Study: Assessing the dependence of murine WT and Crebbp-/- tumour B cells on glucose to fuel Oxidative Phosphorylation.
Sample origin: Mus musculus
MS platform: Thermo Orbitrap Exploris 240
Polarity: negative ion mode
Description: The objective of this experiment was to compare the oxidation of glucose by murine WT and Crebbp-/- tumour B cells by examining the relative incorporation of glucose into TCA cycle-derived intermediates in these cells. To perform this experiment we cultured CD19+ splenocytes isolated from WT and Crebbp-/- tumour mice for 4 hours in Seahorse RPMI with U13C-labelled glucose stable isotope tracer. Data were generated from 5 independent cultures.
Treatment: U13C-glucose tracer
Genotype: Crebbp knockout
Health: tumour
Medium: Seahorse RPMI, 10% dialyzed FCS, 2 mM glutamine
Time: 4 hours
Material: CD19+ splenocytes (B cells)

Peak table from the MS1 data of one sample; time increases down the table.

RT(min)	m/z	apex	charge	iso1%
7.01	225.077	4.2e4	-	-
7.01	240.143	4.0e4	-	-
7.01	461.062	3.7e4	-	-
7.01	235.121	3.0e4	-	-
7.03	168.050	4.1e5	-	-
7.03	343.063	1.6e5	-	-
7.03	173.957	1.5e5	1	18
7.03	399.124	7.4e4	-	-
7.03	166.058	4.7e4	-	-
7.03	155.947	4.2e4	-	-
7.03	380.186	4.0e4	-	-
7.03	443.150	3.8e4	-	-
7.03	603.119	3.7e4	-	-
7.03	371.072	3.1e4	-	-
7.03	519.145	3.1e4	-	-
7.04	250.037	2.1e5	-	-
7.04	174.955	1.0e5	-	-
7.04	268.071	9.2e4	-	-
7.04	164.035	5.4e4	-	-
7.04	491.991	5.0e4	-	-
7.04	610.212	3.6e4	-	-
7.04	222.915	3.2e4	-	-
7.04	313.931	3.2e4	-	-
7.04	210.077	3.2e4	-	-
7.04	286.014	3.0e4	-	-
7.04	361.125	3.0e4	-	-
7.06	166.051	7.0e4	-	-
7.06	240.022	6.6e4	-	-
7.06	305.994	6.5e4	-	-
7.06	80.012	4.4e4	-	-
7.06	162.960	4.4e4	-	-
7.06	156.943	4.1e4	-	-
7.06	167.052	3.8e4	-	-
7.06	192.103	3.0e4	-	-
7.07	118.051	4.0e5	-	-
7.07	254.015	1.4e5	-	-
7.07	222.021	3.0e4	-	-
7.09	379.138	7.7e4	-	-
7.09	395.090	6.4e4	-	-
7.09	122.968	5.2e4	-	-
7.09	273.076	3.8e4	-	-
7.09	843.344	3.5e4	-	-
7.11	172.000	3.7e4	-	-
7.11	382.206	3.7e4	-	-
7.11	208.043	3.5e4	-	-
7.11	207.050	3.3e4	-	-
7.11	174.077	3.1e4	-	-
7.12	168.059	4.5e4	-	-
7.12	283.081	3.6e4	-	-
7.14	165.058	9.2e4	-	-
7.14	179.035	4.5e4	-	-
7.14	236.005	3.0e4	-	-
7.15	241.072	5.2e4	-	-
7.15	306.150	5.0e4	-	-
7.15	300.130	3.1e4	-	-
7.17	72.009	8.0e4	-	-
7.18	310.078	2.0e5	-	-
7.18	329.139	1.8e5	-	-
7.18	165.058	1.1e5	-	-
7.18	308.057	1.0e5	-	-
7.18	216.018	5.0e4	-	-
7.18	329.077	4.5e4	-	-
7.18	366.162	4.5e4	-	-
7.18	211.001	4.2e4	-	-
7.20	307.095	1.5e5	-	-
7.20	259.091	1.3e5	-	-
7.20	303.131	1.2e5	-	-
7.20	292.067	9.1e4	-	-
7.20	298.114	8.9e4	-	-
7.20	191.035	7.2e4	-	-
7.20	106.041	5.7e4	-	-
7.20	293.016	5.6e4	-	-
7.20	358.135	3.7e4	-	-
7.22	369.993	6.0e4	-	-
7.22	294.013	4.3e4	-	-
7.22	540.226	3.9e4	-	-
7.23	269.103	4.7e4	-	-
7.23	183.103	3.3e4	-	-
7.25	123.048	7.5e4	-	-
7.25	303.123	5.1e4	-	-
7.25	424.192	3.6e4	-	-
7.26	367.027	1.2e5	-	-
7.26	607.252	1.0e5	-	-
7.26	629.234	6.8e4	-	-
7.26	184.073	3.1e4	-	-
7.28	355.182	3.4e5	1	11
7.28	92.035	2.8e5	-	-
7.28	74.024	2.2e5	-	-
7.28	396.164	2.2e5	-	-
7.28	118.041	1.7e5	-	-
7.28	248.072	1.5e5	-	-
7.28	371.160	1.2e5	-	-
7.28	289.050	9.9e4	-	-
7.28	250.064	9.5e4	-	-
7.28	334.136	3.4e4	-	-
7.29	221.053	5.6e5	-	-
7.29	185.076	3.0e5	-	-
7.29	223.050	2.0e5	-	-
7.29	105.038	1.4e5	-	-
7.29	167.066	9.8e4	-	-
7.29	245.043	3.2e4	-	-
7.29	312.972	3.0e4	-	-
7.31	135.971	1.2e5	-	-
7.31	220.050	3.8e4	-	-
7.31	136.052	3.1e4	-	-
7.32	209.030	1.2e5	-	-
7.32	572.080	1.1e5	-	-
7.32	577.097	1.0e5	-	-
7.32	165.058	9.5e4	-	-
7.32	149.055	5.6e4	-	-
7.34	313.051	4.0e5	-	-
7.34	546.183	1.8e5	1	22
7.34	136.991	9.3e4	-	-
7.34	757.271	5.4e4	-	-
7.34	568.165	5.2e4	-	-
7.34	172.993	4.8e4	-	-
7.34	353.043	4.8e4	-	-
7.34	524.139	4.4e4	-	-
7.34	403.555	4.2e4	-	-
7.34	315.047	4.1e4	-	-
7.34	543.161	4.1e4	-	-
7.34	372.119	3.7e4	-	-
7.34	137.024	3.1e4	-	-
7.35	375.950	2.5e5	1	19
7.35	298.972	8.6e4	-	-
7.35	693.180	8.6e4	-	-
7.35	423.208	5.6e4	-	-
7.35	78.919	3.5e4	-	-
7.35	163.015	3.3e4	-	-
7.35	181.998	3.3e4	-	-
7.37	116.929	4.4e5	-	-
7.37	482.092	3.0e5	-	-
7.37	164.000	1.5e5	-	-
7.37	671.198	1.4e5	1	31
7.37	140.072	1.3e5	-	-
7.37	299.969	8.9e4	-	-
7.37	310.997	8.2e4	-	-
7.37	808.119	4.6e4	-	-
7.37	484.087	4.5e4	-	-
7.37	406.902	4.0e4	-	-
7.37	504.074	3.0e4	-	-
7.39	460.110	2.4e5	-	-
7.39	607.107	2.0e5	-	-
7.39	165.058	1.1e5	-	-
7.39	506.218	8.9e4	1	27
7.39	479.924	7.9e4	-	-
7.39	309.088	6.0e4	-	-
7.39	754.104	5.3e4	-	-
7.39	818.195	4.6e4	-	-
7.39	304.071	4.3e4	-	-
7.39	179.989	3.1e4	-	-
7.40	336.099	2.0e5	-	-
7.40	401.946	1.4e5	-	-
7.40	732.122	1.3e5	-	-
7.40	796.213	8.9e4	-	-
7.40	492.042	8.9e4	-	-
7.40	419.957	7.1e4	-	-
7.40	197.975	6.1e4	-	-
7.40	400.950	3.8e4	-	-
7.40	225.044	3.4e4	-	-
7.42	585.125	5.3e5	-	-
7.42	316.034	2.6e5	-	-
7.42	273.000	1.4e5	-	-
7.42	543.015	1.1e5	-	-
7.42	396.006	9.2e4	-	-
7.42	587.119	8.6e4	-	-
7.42	396.018	8.4e4	-	-
7.42	414.065	7.5e4	-	-
7.42	668.031	6.5e4	-	-
7.42	170.082	5.2e4	-	-
7.42	298.024	4.9e4	-	-
7.42	202.072	4.7e4	-	-
7.42	111.045	3.9e4	-	-
7.42	558.980	3.9e4	-	-
7.42	250.021	3.8e4	-	-
7.43	624.066	5.7e5	1	14
7.43	521.033	4.8e5	1	8
7.43	749.081	3.7e5	1	20
7.43	835.154	2.1e5	1	32
7.43	771.064	1.7e5	1	21
7.43	874.096	1.7e5	1	35
7.43	125.007	1.4e5	-	-
7.43	411.984	1.2e5	-	-
7.43	857.137	1.0e5	1	28
7.43	536.997	6.2e4	-	-
7.43	896.078	5.4e4	-	-
7.43	435.929	4.1e4	-	-
7.43	169.087	3.5e4	-	-
7.43	325.156	3.1e4	-	-
7.45	710.139	3.0e5	1	19
7.45	646.049	2.4e5	1	16
7.45	79.957	2.4e5	-	-
7.45	124.004	1.3e5	-	-
7.45	300.039	9.7e4	-	-
7.45	374.037	7.2e4	-	-
7.45	147.045	3.6e4	-	-
7.45	277.047	3.5e4	-	-
7.45	185.093	3.4e4	-	-
7.46	124.010	1.4e5	-	-
7.46	586.128	8.5e4	-	-
